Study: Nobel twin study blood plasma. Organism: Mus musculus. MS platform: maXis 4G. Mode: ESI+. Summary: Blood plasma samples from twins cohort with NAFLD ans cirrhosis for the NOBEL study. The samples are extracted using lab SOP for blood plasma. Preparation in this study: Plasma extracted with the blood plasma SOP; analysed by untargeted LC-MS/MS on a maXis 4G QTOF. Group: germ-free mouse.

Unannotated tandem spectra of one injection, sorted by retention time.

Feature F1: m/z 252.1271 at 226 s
116.0744 : 3%; 120.0136 : 13%; 123.0703 : 3%; 138.0228 : 100%; 139.0255 : 8%; 252.1288 : 14%

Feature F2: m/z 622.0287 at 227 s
125.9966 : 2%; 164.9580 : 2%; 175.1199 : 14%; 186.9699 : 2%; 227.9254 : 3%; 245.9344 : 2%; 247.9308 : 3%; 265.9445 : 2%; 269.9395 : 2%; 287.9452 : 5%; 309.9474 : 4%; 331.9531 : 5%; 349.9641 : 2%; 391.9734 : 3%; 393.9730 : 4%; 415.9771 : 2%; 455.9868 : 2%; 475.9890 : 3%; 477.9814 : 3%; 540.0102 : 6%; 558.0120 : 4%; 622.0275 : 100%

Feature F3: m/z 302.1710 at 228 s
75.0479 : 24%; 111.0462 : 22%; 132.1075 : 20%; 141.0567 : 18%; 152.0768 : 27%; 157.0970 : 57%; 158.0625 : 21%; 167.0820 : 17%; 200.0546 : 20%; 201.1240 : 18%; 205.1086 : 16%; 208.1354 : 16%; 215.1403 : 100%; 228.0719 : 18%; 244.1436 : 16%; 250.7739 : 23%; 251.1874 : 21%; 253.1232 : 24%; 258.1111 : 18%; 262.0789 : 17%; 286.9421 : 16%; 302.1695 : 69%

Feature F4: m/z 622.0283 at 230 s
175.1207 : 17%; 176.1256 : 2%; 191.9565 : 2%; 212.9161 : 3%; 243.9411 : 3%; 248.9797 : 2%; 252.9409 : 2%; 269.9388 : 3%; 271.0595 : 2%; 287.9430 : 3%; 289.9393 : 3%; 329.9566 : 4%; 349.2463 : 2%; 349.9605 : 2%; 351.9680 : 3%; 413.9731 : 2%; 455.9844 : 3%; 475.9923 : 5%; 477.9852 : 3%; 540.0104 : 7%; 558.0151 : 5%; 622.0277 : 100%

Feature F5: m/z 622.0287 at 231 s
175.1208 : 16%; 184.0719 : 2%; 227.9278 : 4%; 229.9218 : 2%; 230.9258 : 2%; 245.9393 : 3%; 248.9163 : 3%; 267.9411 : 4%; 269.9380 : 4%; 274.9307 : 2%; 285.9491 : 3%; 289.9445 : 2%; 290.9244 : 3%; 331.9532 : 3%; 349.9640 : 2%; 351.9584 : 2%; 393.9714 : 2%; 475.9899 : 2%; 477.9853 : 3%; 540.0062 : 7%; 558.0083 : 5%; 622.0285 : 100%

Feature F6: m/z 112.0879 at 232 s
88.9548 : 4%; 89.0032 : 7%; 90.0663 : 19%; 90.9468 : 8%; 99.0664 : 7%; 109.0210 : 8%; 112.0886 : 100%

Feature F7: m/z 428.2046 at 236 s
104.1080 : 4%; 184.0749 : 3%; 199.0777 : 3%; 227.0690 : 3%; 241.1053 : 4%; 255.0654 : 100%; 256.0702 : 9%; 428.2033 : 11%

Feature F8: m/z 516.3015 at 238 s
89.0614 : 6%; 133.0890 : 13%; 155.0722 : 4%; 159.1185 : 4%; 177.1149 : 4%; 195.1221 : 5%; 199.0962 : 5%; 204.0780 : 4%; 241.1091 : 5%; 297.1462 : 4%; 305.1391 : 6%; 335.2445 : 4%; 349.0834 : 4%; 349.1951 : 4%; 353.2418 : 5%; 455.2485 : 6%; 460.2610 : 6%; 478.2562 : 9%; 499.2759 : 100%; 500.2746 : 18%; 501.2990 : 5%; 516.3043 : 25%

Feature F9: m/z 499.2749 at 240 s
86.0958 : 19%; 120.0793 : 13%; 125.0588 : 15%; 129.0498 : 12%; 130.0507 : 14%; 133.0849 : 35%; 155.0708 : 31%; 159.0637 : 14%; 167.0693 : 13%; 177.1145 : 36%; 184.0767 : 35%; 195.1253 : 19%; 229.1961 : 14%; 255.1100 : 13%; 258.1063 : 14%; 283.2468 : 12%; 389.2141 : 13%; 448.0786 : 14%; 455.1766 : 13%; 496.2278 : 17%; 497.2641 : 21%; 499.2815 : 100%

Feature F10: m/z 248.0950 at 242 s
83.0506 : 12%; 107.0508 : 39%; 109.0641 : 13%; 111.0428 : 9%; 115.0738 : 7%; 120.0827 : 5%; 123.0794 : 4%; 132.1035 : 6%; 135.0444 : 24%; 151.0747 : 5%; 153.0547 : 18%; 157.0341 : 5%; 166.0812 : 6%; 172.0702 : 7%; 192.0752 : 5%; 194.0975 : 7%; 201.0887 : 6%; 203.0880 : 8%; 205.9661 : 5%; 231.0682 : 100%; 232.0767 : 13%; 248.0955 : 38%

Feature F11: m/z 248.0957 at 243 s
86.0990 : 13%; 99.0157 : 14%; 107.0507 : 33%; 108.0567 : 21%; 120.0580 : 16%; 124.0838 : 11%; 125.0593 : 54%; 132.1009 : 20%; 135.0446 : 13%; 137.0472 : 19%; 153.0542 : 27%; 154.0559 : 16%; 169.0453 : 11%; 169.0903 : 26%; 171.0639 : 37%; 171.1030 : 15%; 187.1120 : 12%; 189.1005 : 14%; 212.0965 : 23%; 230.1045 : 11%; 231.0717 : 100%; 232.0787 : 16%

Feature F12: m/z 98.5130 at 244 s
77.9999 : 83%; 80.9740 : 70%; 87.0039 : 52%; 96.0127 : 100%

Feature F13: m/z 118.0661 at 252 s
91.0551 : 12%; 96.0692 : 3%; 118.0658 : 100%

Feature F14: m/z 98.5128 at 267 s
80.0380 : 19%; 86.0049 : 13%; 87.0046 : 100%; 87.0373 : 4%; 95.0362 : 13%; 96.0095 : 22%

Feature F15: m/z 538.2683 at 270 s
126.0225 : 12%; 148.0039 : 5%; 462.2639 : 8%; 468.2045 : 7%; 480.2792 : 10%; 484.2357 : 10%; 486.2349 : 5%; 490.2444 : 4%; 498.2879 : 4%; 499.2503 : 5%; 499.7586 : 5%; 500.2166 : 6%; 502.2483 : 13%; 503.2513 : 5%; 508.2512 : 5%; 518.2242 : 27%; 519.2293 : 8%; 520.2578 : 56%; 521.2605 : 23%; 522.2621 : 11%; 536.2351 : 25%; 538.2682 : 100%

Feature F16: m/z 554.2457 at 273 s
126.0229 : 9%; 133.1031 : 2%; 159.1172 : 3%; 199.1495 : 2%; 337.2522 : 1%; 338.2575 : 2%; 434.1671 : 1%; 436.2505 : 1%; 462.2682 : 4%; 463.2676 : 2%; 480.2783 : 7%; 488.2152 : 2%; 499.2504 : 2%; 500.2144 : 11%; 501.2185 : 3%; 518.2239 : 19%; 519.2299 : 6%; 520.2365 : 2%; 536.2348 : 32%; 537.2399 : 12%; 538.2382 : 5%; 554.2462 : 100%

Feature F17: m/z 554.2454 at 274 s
126.0235 : 5%; 161.1326 : 2%; 204.9722 : 3%; 213.1679 : 1%; 217.9804 : 2%; 337.2540 : 2%; 446.1668 : 3%; 462.2645 : 4%; 480.2791 : 8%; 488.2177 : 3%; 498.2925 : 2%; 499.2547 : 3%; 500.2130 : 17%; 501.2199 : 5%; 502.2139 : 2%; 518.2252 : 29%; 519.2297 : 9%; 520.2321 : 2%; 536.2339 : 43%; 537.2350 : 13%; 538.2343 : 5%; 554.2462 : 100%

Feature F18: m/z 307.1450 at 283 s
85.0664 : 69%; 86.0978 : 51%; 126.0240 : 81%; 147.9702 : 63%; 150.0547 : 76%; 162.1384 : 51%; 166.0785 : 76%; 180.9957 : 59%; 193.0518 : 53%; 195.1147 : 64%; 195.9306 : 73%; 197.9712 : 51%; 199.1517 : 100%; 207.9475 : 64%; 214.9782 : 51%; 216.9586 : 49%; 238.0749 : 61%; 274.0391 : 63%; 278.0927 : 51%; 279.0766 : 59%; 287.1336 : 83%; 295.1219 : 61%

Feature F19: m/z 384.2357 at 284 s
80.0546 : 17%; 87.0454 : 5%; 89.0603 : 100%; 102.0686 : 17%; 124.0812 : 22%; 131.0721 : 5%; 133.0862 : 88%; 134.0896 : 9%; 142.0923 : 5%; 146.0945 : 8%; 155.1005 : 50%; 156.1046 : 5%; 157.0882 : 5%; 164.1051 : 3%; 173.1315 : 4%; 177.1133 : 45%; 186.1200 : 4%; 199.1264 : 12%; 221.1353 : 14%; 265.1699 : 6%; 270.1843 : 4%; 309.1892 : 5%

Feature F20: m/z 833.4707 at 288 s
95.0627 : 2%; 109.1031 : 1%; 126.0245 : 1%; 148.0001 : 2%; 186.1076 : 1%; 216.9602 : 1%; 245.9334 : 2%; 247.1550 : 2%; 278.1412 : 1%; 314.6653 : 1%; 319.1975 : 1%; 323.1906 : 1%; 459.1193 : 1%; 462.2677 : 1%; 480.2830 : 3%; 528.1451 : 1%; 588.3366 : 2%; 617.2632 : 1%; 675.9911 : 1%; 829.5285 : 1%; 830.4393 : 2%; 833.4704 : 100%

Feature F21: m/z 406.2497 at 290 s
87.0460 : 25%; 89.0611 : 54%; 102.0687 : 10%; 107.0553 : 10%; 124.0807 : 18%; 132.9792 : 8%; 133.0867 : 100%; 142.0912 : 9%; 146.0944 : 10%; 155.0984 : 41%; 158.0809 : 8%; 177.1081 : 23%; 199.1024 : 11%; 199.1239 : 8%; 221.1357 : 23%; 224.1664 : 11%; 226.1294 : 8%; 245.1549 : 9%; 266.1602 : 8%; 270.1643 : 8%; 314.2201 : 11%; 404.2084 : 8%

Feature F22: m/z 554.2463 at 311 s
89.0604 : 3%; 116.0744 : 1%; 157.0978 : 2%; 204.9763 : 2%; 254.9781 : 2%; 264.0211 : 2%; 473.1942 : 2%; 482.2030 : 2%; 483.2119 : 2%; 498.1990 : 2%; 500.1665 : 2%; 500.2136 : 22%; 501.2195 : 5%; 502.2108 : 3%; 503.2179 : 2%; 504.1993 : 2%; 518.2254 : 16%; 519.2233 : 3%; 536.2349 : 14%; 537.2457 : 5%; 540.2260 : 1%; 554.2465 : 100%

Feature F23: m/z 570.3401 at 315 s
104.1062 : 33%; 125.0006 : 10%; 133.0910 : 9%; 184.0736 : 96%; 412.2071 : 13%; 452.2589 : 12%; 453.2520 : 8%; 462.1388 : 13%; 496.1611 : 8%; 498.1818 : 9%; 514.1691 : 21%; 516.1882 : 79%; 517.1901 : 33%; 518.1926 : 14%; 534.1907 : 17%; 534.3120 : 11%; 535.2009 : 8%; 552.2069 : 9%; 552.3283 : 19%; 553.2122 : 9%; 568.2299 : 7%; 570.3379 : 100%

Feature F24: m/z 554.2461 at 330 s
89.0596 : 3%; 133.0863 : 3%; 177.1118 : 2%; 184.0755 : 1%; 205.9822 : 1%; 239.1566 : 1%; 246.0048 : 2%; 248.0257 : 1%; 284.0436 : 1%; 379.1139 : 1%; 446.1642 : 2%; 482.2031 : 1%; 498.2064 : 1%; 500.2148 : 17%; 501.2171 : 6%; 502.2172 : 2%; 518.2225 : 10%; 519.2328 : 2%; 520.2296 : 2%; 536.2358 : 14%; 537.2352 : 5%; 554.2444 : 100%

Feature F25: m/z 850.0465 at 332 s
175.9904 : 6%; 177.1125 : 5%; 184.0828 : 4%; 208.0636 : 7%; 245.9370 : 6%; 248.9154 : 6%; 263.1478 : 6%; 337.2592 : 4%; 354.1787 : 4%; 359.9461 : 7%; 462.2605 : 13%; 463.2586 : 4%; 480.2715 : 12%; 513.2617 : 4%; 516.2941 : 9%; 549.3043 : 4%; 563.9720 : 6%; 674.3093 : 12%; 675.9790 : 12%; 808.0012 : 100%; 809.0105 : 11%; 850.0491 : 14%

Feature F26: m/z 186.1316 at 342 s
75.0272 : 10%; 79.0215 : 4%; 89.0425 : 3%; 99.0637 : 4%; 127.0945 : 25%; 145.1054 : 24%; 146.1082 : 4%; 163.1156 : 100%; 164.1180 : 7%; 181.1258 : 25%; 186.1321 : 17%

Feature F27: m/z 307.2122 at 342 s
121.0148 : 70%; 122.0146 : 5%; 137.0092 : 54%; 138.0081 : 8%; 153.0043 : 30%; 154.0044 : 8%; 155.0204 : 15%; 156.0224 : 3%; 171.0134 : 34%; 172.0141 : 6%; 197.9516 : 3%; 205.1135 : 7%; 221.1034 : 9%; 223.1197 : 45%; 224.1257 : 3%; 225.1171 : 4%; 239.1152 : 29%; 240.1094 : 4%; 241.1104 : 3%; 289.1973 : 8%; 290.2094 : 3%; 307.2113 : 100%

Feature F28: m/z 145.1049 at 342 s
75.0271 : 24%; 79.0212 : 10%; 89.0394 : 6%; 91.0543 : 3%; 97.0329 : 3%; 99.0626 : 6%; 103.9592 : 12%; 104.0075 : 3%; 107.0061 : 3%; 117.0707 : 3%; 121.9672 : 100%; 122.9707 : 7%; 123.9655 : 17%; 127.0454 : 6%; 127.0953 : 9%; 130.0369 : 4%; 131.9634 : 40%; 132.9657 : 4%; 133.9651 : 5%; 145.1041 : 16%

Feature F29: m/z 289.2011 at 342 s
118.9986 : 12%; 121.0139 : 76%; 122.0160 : 11%; 123.0116 : 7%; 137.0090 : 79%; 138.0093 : 7%; 139.0058 : 4%; 139.0268 : 5%; 153.0044 : 48%; 154.0038 : 6%; 155.0202 : 26%; 156.0201 : 8%; 156.9989 : 4%; 171.0144 : 100%; 172.0135 : 15%; 205.1085 : 14%; 222.1079 : 4%; 223.1198 : 82%; 224.1191 : 8%; 225.1214 : 4%; 239.1132 : 41%; 240.1160 : 13%

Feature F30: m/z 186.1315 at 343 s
75.0271 : 20%; 89.0423 : 5%; 93.0368 : 4%; 99.0632 : 9%; 103.0573 : 5%; 127.0948 : 25%; 128.0971 : 4%; 145.1051 : 41%; 146.1055 : 7%; 163.1158 : 100%; 164.1180 : 10%; 165.1111 : 4%; 181.1264 : 33%; 182.1275 : 4%; 186.1322 : 22%

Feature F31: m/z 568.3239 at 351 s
95.0872 : 8%; 104.1075 : 21%; 184.0742 : 100%; 185.0751 : 9%; 213.0803 : 10%; 251.1791 : 10%; 345.1365 : 8%; 363.1478 : 27%; 469.3568 : 8%; 473.3222 : 9%; 491.3345 : 21%; 500.2846 : 8%; 516.1852 : 12%; 517.1992 : 9%; 518.2911 : 15%; 521.1782 : 15%; 536.2957 : 14%; 545.2445 : 8%; 550.3100 : 8%; 566.2408 : 14%; 566.3207 : 17%; 568.3237 : 70%

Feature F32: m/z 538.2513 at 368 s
104.1100 : 3%; 157.1000 : 2%; 204.9724 : 2%; 215.1283 : 2%; 236.9663 : 2%; 267.0857 : 2%; 318.0674 : 2%; 410.2379 : 2%; 464.2861 : 2%; 485.2212 : 2%; 502.2284 : 51%; 503.2328 : 14%; 504.2250 : 5%; 504.3100 : 3%; 505.2324 : 3%; 518.2014 : 2%; 520.2402 : 31%; 521.2460 : 14%; 522.2433 : 9%; 536.2946 : 3%; 538.2491 : 100%

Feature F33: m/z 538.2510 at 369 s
169.0835 : 1%; 204.9677 : 1%; 217.9768 : 1%; 242.1841 : 1%; 253.1986 : 2%; 338.2344 : 1%; 365.2249 : 2%; 399.3290 : 2%; 448.1862 : 2%; 464.2791 : 3%; 492.7462 : 1%; 502.2302 : 38%; 502.3045 : 1%; 503.2354 : 14%; 503.7430 : 2%; 504.2254 : 2%; 509.9984 : 1%; 520.2426 : 31%; 520.3027 : 2%; 521.2396 : 6%; 522.2313 : 2%; 538.2509 : 100%

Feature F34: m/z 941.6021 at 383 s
213.1634 : 10%; 241.1948 : 6%; 253.1949 : 8%; 255.2103 : 7%; 363.3043 : 9%; 381.3150 : 54%; 382.3175 : 16%; 399.3257 : 100%; 400.3289 : 25%; 417.3352 : 29%; 418.3418 : 7%; 461.2720 : 8%; 479.2829 : 66%; 480.2875 : 15%; 481.2833 : 6%; 497.2925 : 66%; 498.2939 : 18%; 499.2925 : 7%; 515.3050 : 24%; 516.3060 : 9%; 533.3142 : 25%; 534.3159 : 8%

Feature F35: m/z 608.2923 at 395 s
189.9501 : 2%; 207.9568 : 2%; 223.1485 : 1%; 337.0974 : 1%; 435.2657 : 2%; 471.2770 : 1%; 500.2085 : 2%; 515.2058 : 1%; 536.2389 : 1%; 552.2378 : 2%; 554.2578 : 20%; 555.2621 : 8%; 556.2673 : 3%; 572.2760 : 12%; 573.2795 : 2%; 577.2960 : 1%; 590.2798 : 19%; 591.2866 : 7%; 592.2967 : 2%; 605.3351 : 2%; 606.3416 : 2%; 608.2938 : 100%

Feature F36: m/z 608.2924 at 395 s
133.1046 : 1%; 189.9490 : 5%; 207.9579 : 2%; 218.9866 : 2%; 251.1811 : 2%; 396.2989 : 1%; 413.3630 : 1%; 415.3183 : 1%; 429.3346 : 2%; 441.2884 : 1%; 453.2630 : 2%; 473.2795 : 2%; 536.2405 : 3%; 554.2577 : 19%; 555.2618 : 4%; 556.2615 : 2%; 569.2313 : 2%; 572.2779 : 9%; 573.2775 : 4%; 590.2816 : 18%; 591.2801 : 6%; 608.2933 : 100%

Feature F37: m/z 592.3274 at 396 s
148.0052 : 53%; 184.0718 : 24%; 255.2066 : 13%; 296.2408 : 10%; 423.3333 : 12%; 439.2923 : 9%; 441.3316 : 30%; 459.3555 : 9%; 516.3201 : 18%; 517.3071 : 10%; 536.3440 : 9%; 538.2947 : 33%; 539.3005 : 28%; 540.2997 : 11%; 554.2570 : 15%; 555.3063 : 10%; 556.3132 : 26%; 573.2691 : 19%; 574.3239 : 44%; 575.3179 : 34%; 590.3065 : 32%; 592.3254 : 100%

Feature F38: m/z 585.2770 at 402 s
125.0016 : 1%; 184.0739 : 2%; 338.1932 : 1%; 415.2564 : 1%; 433.2781 : 6%; 434.2829 : 2%; 449.2720 : 2%; 451.2871 : 4%; 452.2906 : 1%; 469.2975 : 7%; 470.3018 : 2%; 487.3129 : 3%; 488.3169 : 1%; 513.2339 : 3%; 531.2426 : 7%; 532.2421 : 2%; 533.2550 : 2%; 549.2513 : 3%; 550.2609 : 2%; 567.2697 : 13%; 568.2679 : 5%; 585.2764 : 100%

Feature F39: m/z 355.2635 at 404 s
85.0110 : 6%; 95.0845 : 7%; 125.0834 : 8%; 130.0511 : 8%; 133.1007 : 7%; 157.1017 : 7%; 163.1515 : 7%; 171.1145 : 11%; 183.1180 : 6%; 185.1343 : 11%; 198.0909 : 6%; 213.1693 : 9%; 239.1741 : 8%; 241.0141 : 6%; 241.1984 : 8%; 245.1570 : 8%; 260.1767 : 7%; 265.1957 : 7%; 295.1807 : 8%; 339.2341 : 11%; 340.2344 : 9%; 355.2620 : 100%

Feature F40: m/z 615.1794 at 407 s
104.1081 : 1%; 184.0737 : 3%; 467.1093 : 1%; 469.1217 : 1%; 481.1140 : 3%; 482.1273 : 4%; 483.1318 : 2%; 495.1392 : 2%; 496.1424 : 10%; 497.1523 : 34%; 498.1544 : 8%; 499.1557 : 3%; 511.1686 : 4%; 541.1381 : 2%; 542.1409 : 1%; 555.1594 : 3%; 556.1642 : 21%; 557.1671 : 8%; 558.1801 : 2%; 596.2924 : 1%; 597.1705 : 1%; 615.1798 : 100%

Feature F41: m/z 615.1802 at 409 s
104.1021 : 2%; 133.1024 : 4%; 184.0756 : 4%; 389.1941 : 2%; 401.3394 : 4%; 463.2730 : 2%; 467.1039 : 3%; 482.1285 : 2%; 489.2934 : 2%; 494.1229 : 2%; 496.1393 : 4%; 497.1491 : 27%; 498.1561 : 8%; 499.1558 : 5%; 541.1448 : 5%; 554.2458 : 3%; 556.1655 : 32%; 557.1660 : 9%; 560.2764 : 2%; 578.2878 : 3%; 613.2587 : 3%; 615.1793 : 100%

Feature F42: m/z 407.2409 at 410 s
95.0845 : 5%; 147.1181 : 4%; 149.0590 : 5%; 151.0782 : 5%; 161.1311 : 6%; 169.1032 : 5%; 171.1163 : 4%; 173.1253 : 4%; 184.0759 : 4%; 197.1341 : 4%; 241.0652 : 4%; 253.0197 : 5%; 279.1734 : 5%; 315.1574 : 4%; 316.1455 : 6%; 319.1138 : 4%; 333.1754 : 7%; 346.6731 : 4%; 373.1573 : 5%; 373.2627 : 4%; 405.2276 : 11%; 407.2400 : 100%

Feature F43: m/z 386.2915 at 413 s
85.0287 : 24%; 95.0513 : 17%; 109.1034 : 15%; 137.0959 : 34%; 145.1043 : 12%; 173.1263 : 13%; 195.0706 : 13%; 196.9771 : 12%; 235.0936 : 11%; 239.0543 : 21%; 241.0671 : 14%; 257.1588 : 14%; 282.2124 : 11%; 291.1932 : 14%; 296.1386 : 11%; 316.1557 : 11%; 331.2180 : 18%; 333.1662 : 29%; 343.1642 : 11%; 355.1924 : 16%; 384.2786 : 20%; 386.2894 : 100%

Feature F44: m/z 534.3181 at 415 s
86.0979 : 4%; 104.1072 : 16%; 125.0004 : 7%; 184.0740 : 100%; 185.0765 : 6%; 405.2421 : 5%; 507.2935 : 3%; 518.3307 : 10%; 534.3166 : 50%

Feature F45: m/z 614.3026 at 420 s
119.0834 : 10%; 145.1033 : 12%; 161.1357 : 16%; 173.1330 : 7%; 365.3175 : 15%; 383.3326 : 31%; 384.3319 : 14%; 401.3424 : 11%; 437.2496 : 11%; 455.2565 : 13%; 473.2708 : 22%; 550.2526 : 9%; 553.2309 : 20%; 559.3681 : 8%; 571.2360 : 31%; 572.2348 : 11%; 573.2794 : 69%; 574.2685 : 12%; 575.2816 : 9%; 589.2494 : 100%; 590.2493 : 31%; 591.2549 : 24%

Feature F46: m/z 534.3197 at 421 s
86.0980 : 3%; 104.1079 : 36%; 125.0011 : 7%; 184.0739 : 89%; 185.0766 : 5%; 365.3214 : 3%; 383.3295 : 6%; 384.3295 : 3%; 436.3794 : 5%; 441.3386 : 7%; 516.3099 : 3%; 534.3180 : 100%

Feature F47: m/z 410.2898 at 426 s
85.0290 : 10%; 85.0671 : 5%; 107.0868 : 14%; 117.0711 : 6%; 121.0999 : 8%; 131.0814 : 10%; 137.0608 : 7%; 145.1054 : 7%; 189.1660 : 14%; 190.1685 : 6%; 203.1835 : 6%; 211.1483 : 7%; 261.0990 : 6%; 327.2042 : 6%; 341.6917 : 6%; 375.1884 : 7%; 389.2844 : 7%; 390.1306 : 6%; 395.2844 : 6%; 408.2078 : 15%; 408.2409 : 11%; 410.2869 : 100%

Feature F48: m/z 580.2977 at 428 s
104.1078 : 5%; 107.0874 : 3%; 119.0917 : 2%; 184.0753 : 11%; 213.1587 : 2%; 231.9936 : 6%; 330.9907 : 2%; 407.2619 : 5%; 542.2629 : 5%; 544.2764 : 46%; 545.2814 : 25%; 546.2675 : 4%; 556.2422 : 2%; 562.2875 : 27%; 563.2469 : 2%; 563.2894 : 5%; 566.3205 : 3%; 577.2697 : 7%; 578.2817 : 9%; 578.3406 : 4%; 578.3704 : 3%; 580.2983 : 100%

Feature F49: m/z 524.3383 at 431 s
121.0998 : 31%; 149.1288 : 20%; 161.1350 : 30%; 175.1532 : 30%; 184.0771 : 45%; 201.1631 : 42%; 291.1230 : 22%; 300.1335 : 24%; 313.1346 : 23%; 337.2574 : 25%; 353.2512 : 19%; 361.1836 : 22%; 399.1907 : 19%; 475.2943 : 52%; 495.1787 : 22%; 498.4969 : 39%; 504.3248 : 54%; 505.3118 : 26%; 506.3351 : 100%; 507.2368 : 19%; 507.3478 : 30%; 507.4955 : 22%

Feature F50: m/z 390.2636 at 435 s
85.0302 : 54%; 95.0855 : 7%; 107.0491 : 7%; 107.0881 : 8%; 119.0849 : 8%; 131.0506 : 6%; 131.0880 : 7%; 157.1064 : 10%; 161.1861 : 5%; 184.0730 : 16%; 213.1648 : 6%; 229.1646 : 7%; 233.1169 : 6%; 258.1409 : 6%; 282.0701 : 6%; 323.1794 : 6%; 331.1956 : 15%; 364.3125 : 6%; 369.1876 : 9%; 373.1920 : 7%; 388.0912 : 6%; 390.2620 : 100%

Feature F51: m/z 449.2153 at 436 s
81.0333 : 4%; 97.0655 : 10%; 113.0651 : 6%; 119.0866 : 4%; 133.0660 : 4%; 137.1327 : 4%; 159.0496 : 4%; 161.1351 : 5%; 184.0755 : 5%; 188.1181 : 5%; 215.1759 : 4%; 253.0527 : 6%; 253.1788 : 5%; 297.1400 : 8%; 353.2075 : 5%; 358.2334 : 5%; 389.1920 : 4%; 400.2202 : 5%; 431.3153 : 12%; 446.1669 : 5%; 447.2451 : 6%; 449.2150 : 100%

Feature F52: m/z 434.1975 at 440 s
94.0660 : 2%; 111.0791 : 2%; 121.1013 : 2%; 131.0831 : 3%; 133.0657 : 2%; 166.0501 : 5%; 171.0279 : 2%; 173.1019 : 2%; 200.0386 : 5%; 217.1586 : 5%; 267.1909 : 2%; 294.1228 : 2%; 337.2133 : 3%; 344.6854 : 2%; 397.3109 : 4%; 415.3127 : 2%; 424.2537 : 2%; 432.2173 : 2%; 432.2473 : 2%; 432.2751 : 2%; 432.5002 : 2%; 434.1975 : 100%

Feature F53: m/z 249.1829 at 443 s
88.9537 : 9%; 99.1171 : 6%; 113.1028 : 5%; 115.0553 : 5%; 134.1044 : 6%; 143.0534 : 7%; 146.9997 : 5%; 160.1209 : 6%; 163.0418 : 5%; 165.0086 : 5%; 181.0733 : 6%; 187.1843 : 6%; 189.0359 : 5%; 192.0457 : 6%; 194.0937 : 5%; 201.0906 : 6%; 204.0167 : 6%; 205.1020 : 7%; 206.0965 : 6%; 214.0742 : 8%; 221.9859 : 7%; 249.1810 : 100%

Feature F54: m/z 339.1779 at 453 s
74.9731 : 6%; 84.0826 : 4%; 131.0859 : 7%; 143.0577 : 4%; 152.0727 : 4%; 153.0971 : 5%; 169.1075 : 10%; 171.0015 : 4%; 171.0448 : 4%; 193.0818 : 4%; 209.1322 : 6%; 228.1471 : 4%; 250.0338 : 4%; 255.0242 : 5%; 305.2099 : 5%; 323.1959 : 6%; 328.8236 : 4%; 337.0971 : 8%; 337.1585 : 5%; 337.2198 : 6%; 337.2459 : 7%; 339.1779 : 100%

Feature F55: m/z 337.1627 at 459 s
77.0053 : 3%; 93.0696 : 4%; 99.0794 : 3%; 111.0796 : 3%; 123.0800 : 3%; 125.0001 : 4%; 126.0215 : 3%; 159.0819 : 3%; 169.1040 : 3%; 175.0697 : 3%; 187.1145 : 3%; 197.0327 : 4%; 202.0503 : 3%; 204.1391 : 3%; 205.1249 : 5%; 257.0767 : 3%; 306.1789 : 3%; 311.9668 : 3%; 321.2363 : 4%; 322.6801 : 4%; 335.2195 : 76%; 337.1643 : 100%

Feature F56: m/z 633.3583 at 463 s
123.1154 : 9%; 126.0214 : 16%; 143.0886 : 8%; 144.1016 : 13%; 161.1320 : 11%; 162.0188 : 12%; 184.0780 : 16%; 337.2541 : 8%; 457.3331 : 10%; 462.2715 : 13%; 463.2726 : 13%; 480.2823 : 33%; 481.2815 : 10%; 500.2156 : 12%; 504.2223 : 8%; 505.2660 : 15%; 507.2961 : 11%; 518.2241 : 22%; 536.2363 : 60%; 630.3436 : 11%; 631.3602 : 12%; 633.3599 : 100%

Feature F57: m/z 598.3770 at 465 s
119.0861 : 4%; 126.0227 : 60%; 127.0251 : 4%; 135.1194 : 5%; 147.1189 : 5%; 159.1173 : 6%; 185.1325 : 6%; 199.1494 : 5%; 208.0665 : 8%; 319.2463 : 6%; 337.2554 : 16%; 338.2564 : 7%; 355.2642 : 14%; 356.2698 : 4%; 462.2675 : 34%; 463.2718 : 11%; 464.2676 : 4%; 480.2773 : 100%; 481.2816 : 31%; 482.2820 : 7%; 498.2862 : 16%; 499.2943 : 6%

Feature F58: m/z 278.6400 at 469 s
81.0742 : 61%; 86.0983 : 35%; 95.0872 : 44%; 100.0778 : 35%; 104.1078 : 100%; 123.1166 : 38%; 125.1316 : 39%; 136.9307 : 53%; 142.1308 : 38%; 151.1426 : 34%; 159.1158 : 34%; 162.9453 : 36%; 178.0589 : 47%; 180.1024 : 39%; 180.9574 : 46%; 181.1538 : 46%; 184.0750 : 94%; 191.0219 : 46%; 247.1698 : 37%; 263.2374 : 50%; 270.3160 : 43%; 277.1122 : 42%

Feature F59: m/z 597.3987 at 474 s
85.0279 : 11%; 98.9851 : 14%; 126.0225 : 14%; 135.1183 : 10%; 141.0155 : 14%; 161.1310 : 19%; 184.0699 : 11%; 189.1612 : 12%; 201.1649 : 13%; 203.1815 : 11%; 243.2103 : 12%; 263.2411 : 12%; 265.1369 : 10%; 337.2749 : 100%; 338.2791 : 57%; 384.3410 : 11%; 385.3443 : 61%; 386.3546 : 17%; 401.3396 : 13%; 554.2542 : 13%; 561.2985 : 10%; 561.3867 : 21%

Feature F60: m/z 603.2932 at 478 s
95.0868 : 33%; 104.1065 : 45%; 121.1009 : 33%; 149.0953 : 27%; 155.0091 : 100%; 175.1104 : 21%; 184.0751 : 67%; 203.1774 : 39%; 240.0957 : 27%; 245.2265 : 41%; 269.2261 : 27%; 282.2791 : 41%; 287.2396 : 33%; 302.1190 : 25%; 317.0727 : 25%; 350.7420 : 20%; 361.2701 : 26%; 367.1767 : 20%; 441.2352 : 27%; 520.3348 : 39%; 600.3462 : 23%; 601.3306 : 40%

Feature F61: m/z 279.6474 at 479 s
81.0709 : 5%; 86.0980 : 26%; 95.0866 : 4%; 104.1086 : 20%; 109.1011 : 4%; 112.9909 : 11%; 118.9218 : 12%; 125.0002 : 37%; 136.9313 : 11%; 162.9486 : 14%; 166.0646 : 13%; 167.0435 : 7%; 180.9573 : 13%; 181.0259 : 13%; 184.0736 : 80%; 198.9640 : 5%; 216.9770 : 6%; 240.1003 : 100%; 241.1023 : 8%; 245.2240 : 4%; 263.2396 : 8%; 271.1449 : 6%

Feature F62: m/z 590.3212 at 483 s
86.0959 : 20%; 133.0997 : 9%; 135.0842 : 7%; 146.9819 : 38%; 161.0657 : 6%; 162.0231 : 7%; 184.0729 : 73%; 203.0696 : 10%; 221.0801 : 7%; 233.0829 : 6%; 240.1006 : 9%; 277.0772 : 12%; 293.2033 : 8%; 385.2719 : 16%; 417.3361 : 14%; 473.1964 : 9%; 531.2437 : 61%; 532.2508 : 15%; 587.3097 : 14%; 587.8129 : 17%; 588.3321 : 16%; 590.3195 : 100%

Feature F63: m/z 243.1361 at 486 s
91.0551 : 5%; 93.0718 : 5%; 112.0887 : 9%; 123.1221 : 7%; 137.0985 : 6%; 141.0298 : 6%; 153.0600 : 6%; 169.0893 : 7%; 186.0661 : 4%; 207.0842 : 9%; 225.1788 : 3%; 243.1338 : 100%
